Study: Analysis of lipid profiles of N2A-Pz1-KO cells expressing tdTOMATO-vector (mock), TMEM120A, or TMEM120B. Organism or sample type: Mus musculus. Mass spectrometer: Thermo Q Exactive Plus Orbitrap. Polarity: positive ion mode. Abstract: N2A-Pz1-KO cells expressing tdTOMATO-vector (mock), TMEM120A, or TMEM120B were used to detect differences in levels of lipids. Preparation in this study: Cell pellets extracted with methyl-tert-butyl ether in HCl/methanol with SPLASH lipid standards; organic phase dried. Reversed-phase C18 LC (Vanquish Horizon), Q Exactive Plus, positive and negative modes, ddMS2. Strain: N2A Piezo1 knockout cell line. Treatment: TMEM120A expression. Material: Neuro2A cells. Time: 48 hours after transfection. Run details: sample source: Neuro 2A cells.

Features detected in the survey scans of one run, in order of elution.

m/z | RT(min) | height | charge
715.6267 | 14.85 | 1.5e5 | -
879.6652 | 14.85 | 9.3e4 | -
691.6056 | 14.85 | 5.5e5 | -
698.6651 | 14.85 | 2.6e5 | -
647.5605 | 14.85 | 2.3e5 | 1
670.5455 | 14.85 | 2.2e5 | -
832.6780 | 14.85 | 2.2e5 | 1
744.6341 | 14.85 | 2.0e5 | -
602.5988 | 14.85 | 9.9e4 | -
564.5427 | 14.86 | 6.3e5 | -
710.6649 | 14.86 | 4.2e5 | 1
628.5502 | 14.86 | 2.7e5 | -
1015.6549 | 14.86 | 1.6e5 | -
655.5666 | 14.86 | 1.2e5 | -
696.6491 | 14.86 | 1.1e5 | -
658.5769 | 14.86 | 9.0e4 | -
574.5674 | 14.87 | 7.9e5 | 1
1013.6199 | 14.87 | 6.9e5 | 1
724.6807 | 14.87 | 2.4e5 | -
1085.7329 | 14.87 | 1.2e5 | -
878.6983 | 14.87 | 1.2e5 | -
646.5456 | 14.88 | 5.3e5 | 1
897.6312 | 14.88 | 5.1e5 | 1
460.3627 | 14.88 | 4.4e5 | -
588.4980 | 14.88 | 3.1e5 | 1
714.6233 | 14.88 | 2.7e5 | -
642.6382 | 14.88 | 2.5e5 | -
1055.2961 | 14.88 | 1.7e5 | -
654.6387 | 14.88 | 1.4e5 | -
596.5971 | 14.88 | 1.3e5 | -
695.5578 | 14.88 | 9.0e4 | -
858.6935 | 14.89 | 8.6e5 | -
623.5602 | 14.89 | 6.0e5 | 1
1097.6187 | 14.89 | 3.5e5 | 1
1014.6516 | 14.89 | 2.8e5 | -
920.7096 | 14.89 | 2.5e5 | -
1042.6832 | 14.89 | 2.1e5 | -
914.6580 | 14.89 | 1.9e5 | 1
1020.6101 | 14.89 | 1.5e5 | -
679.6055 | 14.89 | 1.4e5 | -
672.5916 | 14.90 | 7.1e5 | 1
551.5870 | 14.90 | 3.2e5 | 1
763.6402 | 14.90 | 2.2e5 | -
618.6174 | 14.90 | 1.8e5 | -
948.7249 | 14.90 | 1.8e5 | -
1098.7452 | 14.90 | 1.7e5 | 1
810.6806 | 14.90 | 1.5e5 | -
702.6236 | 14.90 | 1.4e5 | -
630.5521 | 14.90 | 1.3e5 | -
590.5140 | 14.90 | 1.2e5 | -
628.5871 | 14.91 | 4.4e5 | -
671.5576 | 14.91 | 4.2e5 | -
1016.8243 | 14.91 | 3.2e5 | 1
790.6578 | 14.91 | 2.2e5 | -
833.7080 | 14.91 | 2.1e5 | -
590.5581 | 14.91 | 1.3e5 | -
878.3241 | 14.91 | 9.3e4 | 3
896.7098 | 14.91 | 8.4e5 | -
859.6968 | 14.91 | 5.0e5 | -
770.6495 | 14.91 | 2.7e5 | 1
668.6541 | 14.91 | 2.5e5 | 1
678.6021 | 14.91 | 2.2e5 | -
1019.6071 | 14.91 | 1.7e5 | -
609.6284 | 14.91 | 1.3e5 | -
371.2040 | 14.91 | 1.2e5 | -
884.7091 | 14.92 | 3.0e5 | -
1120.1297 | 14.92 | 2.0e5 | 1
649.5760 | 14.92 | 1.8e5 | 1
1084.7299 | 14.92 | 1.7e5 | -
736.6805 | 14.92 | 1.2e5 | -
631.5643 | 14.93 | 6.5e5 | 1
637.6963 | 14.93 | 5.8e5 | -
623.6806 | 14.93 | 4.9e5 | 1
569.5498 | 14.93 | 3.0e5 | -
662.6437 | 14.93 | 1.9e5 | -
629.5903 | 14.93 | 1.9e5 | -
565.5462 | 14.93 | 1.6e5 | -
621.9732 | 14.93 | 1.5e5 | -
581.6339 | 14.93 | 1.5e5 | -
680.4331 | 14.93 | 1.3e5 | -
716.6175 | 14.93 | 1.2e5 | -
762.3073 | 14.93 | 9.5e4 | -
619.6207 | 14.93 | 9.2e4 | -
648.5920 | 14.94 | 8.2e5 | -
534.5605 | 14.94 | 5.5e5 | 1
762.6374 | 14.94 | 3.9e5 | -
640.5516 | 14.94 | 3.4e5 | -
1146.1452 | 14.94 | 2.2e5 | 1
814.6673 | 14.94 | 2.0e5 | -
776.6901 | 14.94 | 1.3e5 | -
726.6599 | 14.94 | 1.2e5 | -
703.5737 | 14.94 | 1.0e5 | -
1162.1401 | 14.94 | 9.9e4 | -
1030.6466 | 14.94 | 9.2e4 | -
1000.6347 | 14.94 | 8.9e4 | -
672.5612 | 14.95 | 2.4e5 | -
655.6058 | 14.95 | 2.3e5 | -
1188.1556 | 14.95 | 2.3e5 | 1
576.5064 | 14.95 | 1.4e5 | -
860.6756 | 14.95 | 1.4e5 | 1
365.3046 | 14.95 | 1.3e5 | -
650.0046 | 14.95 | 1.3e5 | -
1130.1977 | 14.96 | 8.3e5 | 1
856.7143 | 14.96 | 7.6e5 | -
610.6600 | 14.96 | 6.5e5 | 1
682.6698 | 14.96 | 1.1e5 | -
372.3184 | 14.96 | 9.7e4 | -
897.7127 | 14.97 | 5.0e5 | -
649.5954 | 14.97 | 3.8e5 | -
589.5547 | 14.97 | 2.1e5 | -
1101.1711 | 14.97 | 1.8e5 | 1
595.5654 | 14.97 | 1.6e5 | -
807.6925 | 14.97 | 1.5e5 | -
587.5843 | 14.98 | 6.3e5 | 1
623.6555 | 14.98 | 3.1e5 | -
854.6633 | 14.98 | 2.4e5 | -
538.5835 | 14.98 | 2.2e5 | -
885.7125 | 14.98 | 1.8e5 | -
796.6649 | 14.98 | 1.3e5 | -
832.2397 | 14.98 | 9.7e4 | -
843.7302 | 14.98 | 2.8e5 | 1
679.4297 | 14.98 | 2.8e5 | -
906.7509 | 14.98 | 1.8e5 | 1
800.6877 | 14.98 | 1.8e5 | -
551.5391 | 14.98 | 1.7e5 | -
762.5897 | 14.98 | 1.4e5 | -
692.6181 | 14.99 | 7.0e5 | -
654.6024 | 14.99 | 5.4e5 | -
1178.1714 | 14.99 | 1.8e5 | 1
894.6927 | 15.00 | 6.9e5 | -
672.6256 | 15.00 | 3.8e5 | -
568.6126 | 15.00 | 2.7e5 | -
1071.5826 | 15.00 | 1.2e5 | -
773.6686 | 15.00 | 1.0e5 | -
797.6685 | 15.00 | 9.8e4 | -
737.7485 | 15.01 | 5.0e5 | 1
857.7177 | 15.01 | 4.4e5 | -
855.6660 | 15.01 | 1.4e5 | -
1042.8394 | 15.01 | 1.1e5 | -
624.6593 | 15.01 | 1.1e5 | -
693.6214 | 15.02 | 3.6e5 | -
612.5918 | 15.02 | 3.4e5 | -
680.6178 | 15.02 | 2.3e5 | 1
921.7132 | 15.02 | 1.7e5 | -
850.7048 | 15.02 | 1.0e5 | -
695.7013 | 15.02 | 1.0e5 | -
714.6964 | 15.03 | 2.3e5 | -
818.6978 | 15.03 | 1.9e5 | 1
673.6284 | 15.03 | 1.6e5 | -
844.7135 | 15.03 | 1.5e5 | 1
857.6822 | 15.03 | 9.0e4 | -
674.6073 | 15.04 | 5.3e5 | 1
700.6803 | 15.04 | 2.4e5 | 1
718.6336 | 15.04 | 1.1e5 | -
685.6525 | 15.04 | 1.0e5 | -
702.6598 | 15.04 | 7.2e5 | 1
586.5761 | 15.04 | 4.0e5 | -
728.6756 | 15.04 | 2.6e5 | 1
1044.8557 | 15.04 | 1.4e5 | -
1120.0720 | 15.04 | 9.8e4 | -
719.5768 | 15.04 | 9.0e4 | -
672.6492 | 15.04 | 8.6e4 | -
657.6212 | 15.05 | 7.0e5 | -
540.4771 | 15.05 | 6.6e5 | -
751.7641 | 15.05 | 4.9e5 | 1
786.6811 | 15.05 | 4.2e5 | 1
613.5759 | 15.05 | 3.9e5 | -
676.6590 | 15.05 | 2.8e5 | 1
432.3314 | 15.05 | 2.6e5 | -
651.6115 | 15.05 | 2.0e5 | -
500.3705 | 15.05 | 1.7e5 | -
564.9882 | 15.05 | 1.6e5 | -
832.6690 | 15.05 | 1.6e5 | -
613.5949 | 15.05 | 1.5e5 | -
542.5138 | 15.05 | 1.4e5 | -
880.6772 | 15.05 | 1.4e5 | -
679.7062 | 15.05 | 1.3e5 | -
371.3577 | 15.05 | 1.2e5 | -
804.7216 | 15.05 | 1.1e5 | -
584.5244 | 15.05 | 8.6e4 | -
635.5578 | 15.06 | 4.1e5 | -
1148.1607 | 15.06 | 2.8e5 | 1
726.6962 | 15.06 | 2.1e5 | -
772.6658 | 15.06 | 1.8e5 | -
707.6151 | 15.06 | 1.7e5 | 1
634.6505 | 15.06 | 1.3e5 | 1
941.8031 | 15.06 | 9.7e4 | -
667.6216 | 15.06 | 9.2e4 | -
568.5652 | 15.06 | 8.8e4 | -
586.5915 | 15.07 | 3.6e5 | 1
609.4846 | 15.07 | 1.6e5 | -
693.7219 | 15.07 | 1.5e5 | -
715.6997 | 15.07 | 9.2e4 | -
648.6071 | 15.08 | 7.6e5 | 1
625.5762 | 15.08 | 1.9e5 | -
316.3205 | 15.08 | 1.2e5 | -
638.6073 | 15.08 | 1.2e5 | -
551.5506 | 15.09 | 2.0e5 | -
712.6806 | 15.09 | 1.6e5 | 1
661.5731 | 15.09 | 1.4e5 | -
698.6284 | 15.09 | 1.1e5 | -
790.6682 | 15.09 | 1.0e5 | -
664.6020 | 15.09 | 9.4e4 | -
671.6266 | 15.09 | 9.2e4 | -
541.4805 | 15.10 | 2.3e5 | -
601.5185 | 15.10 | 1.8e5 | -
1045.8590 | 15.10 | 9.0e4 | -
664.6595 | 15.10 | 1.8e5 | 1
730.6551 | 15.10 | 1.3e5 | -
812.7326 | 15.10 | 8.7e4 | -
650.6080 | 15.11 | 3.6e5 | -
647.5579 | 15.11 | 3.0e5 | 1
603.6016 | 15.11 | 1.6e5 | -
688.6227 | 15.11 | 1.5e5 | 1
727.6995 | 15.11 | 1.0e5 | -
574.5918 | 15.11 | 8.7e4 | -
656.5814 | 15.12 | 5.1e5 | -
567.5615 | 15.12 | 3.3e5 | -
670.6699 | 15.12 | 3.0e5 | 1
620.5759 | 15.12 | 3.0e5 | -
606.5361 | 15.12 | 2.9e5 | -
673.5734 | 15.12 | 2.5e5 | -
568.5294 | 15.12 | 1.8e5 | -
817.6863 | 15.12 | 1.3e5 | -
593.5769 | 15.12 | 9.8e4 | -
782.5669 | 15.12 | 9.5e4 | -
367.3202 | 15.13 | 2.2e5 | -
591.9464 | 15.13 | 1.8e5 | -
658.6231 | 15.13 | 9.1e4 | -
860.7092 | 15.14 | 2.2e5 | -
684.6858 | 15.14 | 1.1e5 | -
1004.7878 | 15.14 | 9.6e4 | -
653.6644 | 15.14 | 8.6e4 | -
695.6370 | 15.15 | 8.6e5 | -
580.6217 | 15.15 | 8.2e5 | 1
657.5850 | 15.15 | 2.2e5 | -
676.6239 | 15.15 | 1.5e5 | -
621.5795 | 15.15 | 1.5e5 | -
967.8192 | 15.15 | 1.2e5 | 1
912.7408 | 15.15 | 1.1e5 | -
738.6961 | 15.15 | 8.8e4 | -
682.6336 | 15.16 | 4.3e5 | -
406.2794 | 15.16 | 1.9e5 | -
740.7119 | 15.16 | 1.3e5 | 1
651.5917 | 15.16 | 1.2e5 | -
887.7284 | 15.17 | 2.6e5 | 1
696.6855 | 15.17 | 2.1e5 | 1
650.6229 | 15.17 | 1.9e5 | 1
674.5770 | 15.17 | 1.3e5 | -
617.5854 | 15.17 | 1.1e5 | -
924.7409 | 15.17 | 3.3e5 | 1
618.5450 | 15.17 | 2.8e5 | -
744.6704 | 15.17 | 1.6e5 | -
696.6388 | 15.17 | 1.6e5 | -
682.5971 | 15.17 | 1.4e5 | -
710.7011 | 15.17 | 9.9e4 | -
677.6263 | 15.17 | 8.9e4 | -
756.6708 | 15.17 | 8.7e4 | -
859.7336 | 15.18 | 6.7e5 | 1
644.6192 | 15.18 | 2.1e5 | 1
861.7128 | 15.18 | 1.4e5 | -
882.7746 | 15.18 | 1.2e5 | -
886.7250 | 15.19 | 4.7e5 | -
834.7212 | 15.19 | 2.8e5 | -
1099.6143 | 15.20 | 1.9e5 | 1
682.7448 | 15.20 | 1.0e5 | -
544.5086 | 15.20 | 1.0e5 | -
668.5817 | 15.21 | 6.3e5 | -
799.6843 | 15.21 | 3.2e5 | -
683.6370 | 15.21 | 1.7e5 | -
838.7124 | 15.21 | 1.6e5 | 1
615.6109 | 15.21 | 1.3e5 | -
619.5484 | 15.21 | 1.1e5 | -
339.3445 | 15.22 | 4.3e5 | -
597.5814 | 15.22 | 2.2e5 | -
720.6493 | 15.22 | 1.9e5 | 1
562.5919 | 15.22 | 1.7e5 | -
594.5450 | 15.22 | 1.6e5 | 1
624.6283 | 15.22 | 1.3e5 | -
699.5899 | 15.22 | 1.0e5 | -
707.7374 | 15.23 | 1.5e5 | -
838.7485 | 15.23 | 9.9e4 | -
588.6073 | 15.23 | 8.2e5 | 1
798.6809 | 15.23 | 6.5e5 | -
653.6266 | 15.23 | 4.7e5 | -
745.5950 | 15.23 | 3.4e5 | -
669.5851 | 15.23 | 3.0e5 | -
678.6750 | 15.23 | 2.5e5 | 1
730.6915 | 15.23 | 1.5e5 | -
884.7455 | 15.23 | 1.2e5 | 1
623.5972 | 15.23 | 1.1e5 | -
908.7905 | 15.23 | 1.1e5 | -
894.7757 | 15.23 | 1.1e5 | 1
800.6939 | 15.23 | 9.2e4 | -
824.6966 | 15.24 | 5.8e5 | 1
614.6075 | 15.24 | 3.1e5 | -
593.6337 | 15.24 | 2.5e5 | 1
923.7271 | 15.24 | 1.8e5 | -
572.5245 | 15.24 | 1.0e5 | -
829.6514 | 15.24 | 9.6e4 | -
708.6492 | 15.24 | 9.1e4 | -
353.1742 | 15.24 | 9.0e4 | -
371.3577 | 15.25 | 1.3e5 | -
744.5916 | 15.26 | 6.8e5 | -
649.4647 | 15.26 | 4.4e5 | 1
721.7535 | 15.26 | 1.7e5 | -
756.7069 | 15.26 | 1.5e5 | 1
678.6390 | 15.26 | 1.1e5 | -
727.5650 | 15.26 | 1.0e5 | -
948.7401 | 15.26 | 9.8e4 | 1
902.7516 | 15.27 | 8.5e5 | -
660.6403 | 15.27 | 6.8e5 | 1
922.7240 | 15.27 | 3.0e5 | -
640.6231 | 15.27 | 2.3e5 | 1
653.9988 | 15.27 | 1.3e5 | -
770.6860 | 15.27 | 1.0e5 | -
636.6649 | 15.27 | 8.4e4 | -
742.7277 | 15.28 | 3.7e5 | -
729.7152 | 15.28 | 2.8e5 | -
969.8349 | 15.28 | 1.3e5 | 1
660.5940 | 15.29 | 1.7e5 | 1
663.5888 | 15.30 | 6.1e5 | -
641.6073 | 15.30 | 4.9e5 | -
850.7121 | 15.30 | 2.0e5 | 1
844.7523 | 15.30 | 8.8e4 | -
728.7118 | 15.30 | 5.8e5 | -
876.7315 | 15.30 | 4.1e5 | 1
633.5644 | 15.30 | 2.7e5 | 1
840.7637 | 15.30 | 1.5e5 | 1
758.6864 | 15.30 | 1.5e5 | -
635.5969 | 15.31 | 4.2e5 | 1
814.7122 | 15.31 | 3.7e5 | -
583.5082 | 15.31 | 3.5e5 | 1
743.7310 | 15.31 | 2.1e5 | 1
702.6384 | 15.31 | 2.1e5 | 1
630.5663 | 15.31 | 9.6e4 | -
395.3513 | 15.31 | 8.9e4 | -
698.6539 | 15.32 | 3.6e5 | -
675.5890 | 15.32 | 2.7e5 | 1
620.5611 | 15.32 | 1.4e5 | -
642.6129 | 15.32 | 9.0e4 | -
632.5604 | 15.33 | 5.9e5 | -
716.6542 | 15.33 | 1.0e5 | -
633.5788 | 15.34 | 6.6e5 | 1
815.7160 | 15.34 | 1.8e5 | -
653.6074 | 15.34 | 8.9e4 | -
866.7798 | 15.35 | 1.7e5 | 1
698.7013 | 15.35 | 1.3e5 | -
367.3355 | 15.35 | 1.1e5 | -
840.7281 | 15.36 | 3.2e5 | 1
613.6036 | 15.36 | 3.2e5 | -
701.6046 | 15.36 | 2.8e5 | -
685.6169 | 15.36 | 1.8e5 | -
553.5188 | 15.36 | 2.5e5 | 1
952.7726 | 15.36 | 1.4e5 | -
754.7274 | 15.36 | 1.3e5 | 1
579.5820 | 15.36 | 1.3e5 | -
689.6045 | 15.36 | 9.6e4 | -
684.6129 | 15.38 | 4.1e5 | -
772.7017 | 15.38 | 3.6e5 | 1
727.6203 | 15.38 | 1.0e5 | -
637.5160 | 15.38 | 8.8e4 | -
944.7387 | 15.39 | 1.8e5 | 1
526.5191 | 15.39 | 8.4e4 | -
619.6018 | 15.40 | 3.6e5 | 1
659.5944 | 15.40 | 3.3e5 | -
702.6081 | 15.40 | 1.5e5 | -
866.7443 | 15.40 | 1.3e5 | -
724.7167 | 15.40 | 1.2e5 | 1
673.6539 | 15.40 | 9.9e4 | -
710.6287 | 15.41 | 1.2e5 | -
953.7757 | 15.41 | 9.8e4 | -
914.7568 | 15.42 | 1.4e5 | -
724.6705 | 15.42 | 1.3e5 | -
892.7955 | 15.42 | 1.1e5 | -
603.6049 | 15.42 | 1.1e5 | -
647.5798 | 15.42 | 9.1e4 | -
896.7909 | 15.42 | 2.0e5 | 1
672.6507 | 15.42 | 1.7e5 | -
862.7524 | 15.42 | 8.4e4 | -
597.5643 | 15.43 | 4.4e5 | -
860.7470 | 15.43 | 4.1e5 | -
910.8064 | 15.43 | 1.9e5 | 1
680.6546 | 15.44 | 4.0e5 | 1
798.7173 | 15.44 | 2.3e5 | 1
646.5766 | 15.44 | 1.5e5 | -
915.7601 | 15.45 | 9.0e4 | -
728.6544 | 15.45 | 9.0e4 | -
622.5765 | 15.46 | 4.2e5 | 1
644.5608 | 15.46 | 1.2e5 | -
748.6808 | 15.46 | 9.9e4 | -
625.6125 | 15.46 | 8.6e4 | -
861.7504 | 15.47 | 2.3e5 | -
936.8218 | 15.47 | 1.8e5 | -
584.5599 | 15.47 | 1.4e5 | -
842.7438 | 15.48 | 2.1e5 | -
894.8113 | 15.48 | 2.0e5 | -
886.7618 | 15.48 | 2.0e5 | 1
857.6835 | 15.48 | 1.2e5 | -
716.6697 | 15.49 | 2.5e5 | 1
